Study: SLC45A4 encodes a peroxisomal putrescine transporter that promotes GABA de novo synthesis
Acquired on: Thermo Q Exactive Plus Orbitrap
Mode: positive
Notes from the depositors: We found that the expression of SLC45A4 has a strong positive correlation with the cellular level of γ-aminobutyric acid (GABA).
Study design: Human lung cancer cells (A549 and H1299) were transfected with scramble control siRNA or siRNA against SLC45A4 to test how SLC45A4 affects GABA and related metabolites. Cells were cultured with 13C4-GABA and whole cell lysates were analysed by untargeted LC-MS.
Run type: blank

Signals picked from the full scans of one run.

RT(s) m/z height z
124 163.968 2.6e5 -
124 226.180 2.4e5 -
124 224.185 2.0e5 -
124 207.159 1.9e5 -
124 296.243 1.6e5 -
124 207.017 1.2e5 -
124 124.076 1.2e5 -
124 191.128 1.0e5 -
124 214.983 1.0e5 -
124 167.964 9.7e4 -
124 85.077 8.9e4 -
124 310.201 8.4e4 -
124 205.993 6.9e4 -
124 128.107 6.8e4 -
124 203.091 6.8e4 -
124 158.096 6.4e4 -
124 169.002 6.1e4 -
124 177.148 6.1e4 -
124 237.169 5.6e4 -
124 237.196 5.5e4 -
124 270.279 5.0e4 -
125 184.003 4.1e5 -
125 165.965 1.6e5 -
125 208.169 1.2e5 -
125 208.934 8.0e4 -
125 178.986 7.5e4 -
125 167.106 6.0e4 -
125 168.138 5.1e4 -
125 288.289 4.3e5 1
125 326.377 1.7e5 1
125 115.075 5.4e4 -
125 274.273 2.2e5 1
125 172.097 7.7e4 -
126 312.362 2.2e5 1
126 304.299 1.8e5 1
126 332.330 1.7e5 1
126 304.284 1.4e5 -
126 214.253 1.1e5 -
126 182.117 8.8e4 -
126 186.221 8.4e4 -
126 298.346 8.0e4 -
126 256.299 5.8e4 -
126 186.185 5.6e4 -
126 200.201 8.9e5 1
126 219.174 6.1e5 1
126 152.107 5.1e5 1
126 228.232 3.5e5 1
126 244.263 3.0e5 1
126 284.331 1.7e5 1
126 284.206 1.1e5 -
126 168.102 1.1e5 -
126 158.190 1.0e5 -
126 112.112 8.4e4 -
126 170.117 6.7e4 -
126 246.242 5.8e4 -
126 272.294 5.8e4 -
127 130.159 9.4e5 1
127 217.104 3.5e5 1
127 156.138 2.9e5 1
127 230.247 2.7e5 1
127 256.175 2.7e5 1
127 239.148 2.4e5 -
127 89.071 1.8e5 -
127 300.201 1.6e5 -
127 344.227 1.1e5 -
127 290.268 1.0e5 -
127 144.174 9.8e4 -
127 156.102 9.7e4 -
127 258.279 8.6e4 -
127 169.133 7.6e4 -
127 155.118 6.4e4 -
127 388.253 6.2e4 -
127 261.130 5.0e4 -
127 227.175 5.0e4 -
127 195.122 1.5e6 1
127 240.180 5.9e5 1
127 212.149 3.0e5 -
127 224.979 1.9e5 -
127 174.149 1.8e5 -
127 138.091 8.0e4 -
127 155.154 4.9e4 -
127 133.086 5.1e4 -
128 432.280 5.3e4 -
128 196.154 4.7e5 1
128 151.096 7.7e5 1
128 173.078 4.8e5 1
128 168.123 4.0e5 -
128 265.955 1.8e5 -
128 89.060 6.0e4 -
129 302.973 7.7e4 -
130 166.667 5.3e5 2
130 198.989 1.6e5 -
130 114.128 1.1e5 -
131 147.168 6.0e4 -
131 247.003 2.4e5 -
132 208.024 5.5e4 -
132 379.993 1.0e5 -
132 203.223 9.2e4 -
133 262.981 7.2e5 1
133 420.970 1.1e5 -
133 344.984 1.0e5 -
133 338.967 2.5e5 -
134 146.165 7.4e5 -
134 404.992 6.1e4 -
137 401.206 4.9e4 -
138 217.106 9.8e4 -
140 322.989 8.8e4 -
144 364.016 7.3e4 -
146 175.001 1.1e5 -
147 184.045 2.6e5 -
156 225.072 2.4e5 -
159 202.056 6.7e4 -
161 136.062 1.0e5 -
170 552.909 4.8e4 -
174 419.274 1.2e5 -
180 114.066 6.2e4 -
187 201.026 1.2e5 -
194 197.960 8.6e4 -
218 555.907 5.9e4 -
218 571.931 1.4e5 1
224 242.052 9.2e4 -
226 340.996 8.3e4 -
226 168.052 5.0e4 -
228 239.018 1.1e5 -
229 241.049 9.9e5 -
229 323.039 1.2e5 -
231 299.970 1.0e5 -
232 200.023 1.7e6 -
232 554.904 2.8e5 -
232 382.968 6.0e4 -
232 578.904 5.8e4 -
232 325.019 5.0e4 -
233 297.990 4.0e5 -
233 98.976 3.1e5 -
233 282.013 8.1e4 -
234 339.017 2.0e5 -
234 218.033 1.8e5 -
234 297.006 9.0e4 -
236 88.051 5.3e4 -
240 281.029 1.1e5 -
255 537.878 1.3e5 -
255 214.987 9.1e4 -
272 200.033 7.6e4 -
274 256.964 6.4e4 -
280 158.996 8.6e4 -
286 341.991 5.7e4 -
297 255.980 1.3e5 -
302 238.943 4.9e4 -
303 139.050 7.5e4 -
311 118.086 4.6e5 -
315 431.383 1.9e5 -
315 162.907 6.3e4 -
315 273.253 6.9e4 -
317 88.076 1.4e6 1
317 125.071 7.1e4 -
317 193.002 8.5e4 -
318 244.190 1.3e5 1
318 200.128 7.7e4 -
318 166.086 6.1e4 -
318 156.138 1.8e5 -
319 118.123 5.2e5 1
319 130.159 4.1e5 1
319 88.113 1.5e5 -
319 128.953 9.4e4 -
320 86.097 1.5e5 -
320 419.274 4.1e5 1
320 286.248 4.9e4 -
320 335.181 4.9e4 -
321 444.379 1.6e5 1
321 401.206 1.1e5 -
321 117.114 8.6e4 -
321 180.109 1.2e5 -
321 302.243 7.2e4 -
322 153.090 6.0e4 -
326 247.166 2.5e5 -
328 104.107 2.7e5 -
331 90.092 1.4e5 -
331 178.122 7.3e4 -
332 101.071 1.5e5 -
332 322.005 5.5e4 -
334 223.008 1.0e5 -
336 134.117 1.2e5 -
337 168.052 6.0e4 -
340 125.025 5.4e4 -
341 322.989 1.2e5 -
341 124.024 3.7e5 -
342 265.177 6.3e4 -
343 202.994 1.1e5 -
343 201.002 5.0e4 -
344 142.035 1.9e5 -
344 200.004 1.3e5 -
345 283.008 5.2e4 -
347 325.019 1.0e5 -
347 139.988 8.4e4 -
347 158.972 8.0e4 -
348 126.022 7.1e4 -
348 226.047 5.3e4 -
349 165.051 5.5e6 1
349 222.054 1.8e6 -
349 222.005 1.4e6 -
349 225.071 6.3e5 -
349 206.991 2.7e5 -
349 208.075 5.7e4 -
349 166.051 6.1e5 -
349 364.016 8.7e4 -
349 185.045 8.7e4 -
349 167.670 4.9e4 -
350 226.072 7.5e4 -
350 200.996 7.2e5 -
351 174.149 4.7e5 -
351 208.990 1.9e5 -
352 199.001 1.8e6 -
352 206.077 3.2e5 -
353 323.039 2.6e5 1
353 183.061 1.5e5 -
353 166.667 1.8e6 2
353 100.112 9.2e5 -
353 143.995 2.1e5 -
353 139.018 1.2e5 -
353 301.983 6.7e4 -
353 180.995 4.9e4 -
354 184.045 7.5e5 -
354 175.001 2.1e5 -
354 159.970 5.8e4 -
354 232.657 5.4e4 -
354 204.995 5.1e5 -
354 281.029 2.3e5 -
354 282.013 2.2e5 -
354 157.974 1.2e5 -
355 239.018 1.6e5 -
355 440.002 1.3e5 1
355 183.032 1.1e5 -
355 240.002 1.0e5 -
355 392.347 1.0e5 -
356 181.028 2.5e7 -
356 182.026 1.9e5 -
356 358.011 1.5e5 -
357 339.017 6.4e5 -
357 183.024 2.0e5 -
357 223.058 1.6e5 -
357 316.001 6.9e4 -
357 227.069 9.5e4 -
357 316.985 6.1e4 -
358 182.031 1.7e6 -
358 297.990 1.3e6 -
358 159.185 1.7e5 -
358 163.968 1.0e5 -
358 199.999 7.2e5 -
359 114.128 3.9e5 -
359 175.152 5.3e4 -
359 245.042 9.5e4 -
359 101.116 6.3e4 -
360 176.996 9.0e4 -
360 239.665 8.4e4 -
360 167.055 7.6e4 -
361 326.998 4.8e4 -
362 106.086 3.5e5 -
363 202.056 1.6e5 -
363 340.021 7.9e4 -
364 201.026 4.8e5 -
364 158.996 4.0e5 -
364 186.043 1.3e5 -
366 241.049 3.7e6 1
366 199.039 5.1e5 -
367 180.995 4.9e4 -
369 218.033 6.3e5 -
369 98.976 7.6e5 -
369 107.120 1.3e5 -
370 204.015 1.8e5 -
370 165.965 5.6e4 -
371 185.021 5.9e5 -
371 256.964 2.2e5 -
371 189.018 6.7e4 -
372 214.953 7.3e4 -
373 237.978 5.8e4 -
373 354.941 6.1e4 -
374 202.026 6.1e4 -
375 196.952 4.9e4 -
376 260.044 3.4e5 -
377 115.118 7.7e4 -
379 397.991 5.5e4 -
379 298.994 1.3e5 -
382 97.992 9.3e4 -
382 154.005 1.8e5 -
383 167.169 3.4e5 -
386 340.996 2.9e5 -
387 301.949 8.6e4 -
387 202.019 5.4e4 -
387 413.969 5.2e4 -
391 141.998 6.9e4 -
391 159.015 6.7e4 -
391 297.006 2.5e5 -
395 298.986 7.4e4 -
397 459.938 5.1e4 -
399 184.024 4.8e4 -
400 222.112 5.9e4 -
402 146.117 2.9e5 -
402 102.055 5.1e4 -
402 100.087 8.0e4 -
403 203.223 1.5e5 -
403 129.139 7.9e4 -
403 240.999 6.0e4 -
403 342.975 1.1e5 -
409 339.970 5.5e4 -
411 359.991 8.0e4 -
412 496.956 2.5e5 -
412 379.993 2.4e5 -
415 338.967 5.5e5 -
415 139.988 6.0e4 -
415 147.168 1.1e5 -
420 194.117 1.1e5 -
420 197.992 6.4e4 -
421 255.980 3.6e5 -
421 214.987 7.0e4 -
422 480.978 9.7e4 1
422 140.002 9.5e6 1
422 200.023 6.9e6 -
422 158.012 1.4e6 -
422 414.953 1.4e5 -
422 112.979 8.3e4 -
422 116.986 6.5e4 -
422 398.975 5.9e4 -
423 177.007 1.4e5 -
423 219.017 1.2e5 -
423 455.979 2.3e5 -
424 299.970 3.6e5 -
424 213.970 1.2e5 -
424 92.071 8.7e4 -
424 254.996 9.6e4 -
424 554.905 7.8e4 -
424 571.931 7.4e4 -
424 457.959 1.1e5 -
424 257.959 5.0e4 -
425 211.012 1.0e5 -
427 90.055 5.7e4 -
428 388.211 2.2e5 -
431 416.373 8.0e4 -
431 389.214 7.0e4 -
431 432.387 5.1e4 -
431 322.185 1.7e5 -
433 273.253 5.8e4 -
436 279.919 8.6e4 -
436 282.932 7.2e4 -
438 431.384 1.7e5 -
440 406.279 8.5e5 1
440 284.185 2.0e5 -
440 436.341 1.3e5 -
442 89.108 6.5e4 -
444 338.341 5.0e4 -
450 107.967 7.1e4 -
473 200.034 4.8e4 -
486 420.278 7.3e4 -
489 419.274 3.2e5 -
489 224.979 1.0e5 -
493 401.206 9.5e4 -
514 414.953 4.9e4 -
515 455.979 8.2e4 -
519 167.169 1.2e5 -
519 480.978 6.0e4 -
522 177.007 7.4e4 -
522 239.665 4.8e4 -
523 496.956 1.7e5 -
527 296.956 6.4e4 -
528 175.001 4.8e4 -
533 107.120 5.2e4 -
534 133.133 6.9e4 -
537 404.992 8.0e4 -
539 198.989 1.7e5 -
541 139.123 1.0e5 -
541 86.097 6.4e4 -
543 378.959 7.5e4 -
545 146.165 1.8e6 -
546 260.044 1.2e5 -
547 158.996 1.5e5 -
547 180.978 7.7e5 -
547 420.970 3.3e5 -
547 502.973 1.3e5 -
547 159.185 6.6e4 -
547 204.016 6.3e4 -
547 240.999 5.2e4 -
548 187.191 1.0e5 -
550 129.139 1.0e5 -
553 247.004 1.5e5 -
553 147.168 1.5e5 -
554 203.223 2.1e5 -
559 129.102 2.2e5 -
573 145.097 6.5e4 -
575 274.959 7.2e4 -
577 284.870 1.4e5 -
577 257.932 4.1e5 -
577 262.888 1.6e5 -
577 259.951 1.3e5 -
578 306.851 6.6e4 -
581 320.896 5.6e4 -
581 240.906 5.5e4 -
582 260.001 7.7e4 -
582 162.907 1.1e5 -
583 218.974 8.2e4 -
583 281.933 1.0e5 -
583 142.938 3.0e5 -
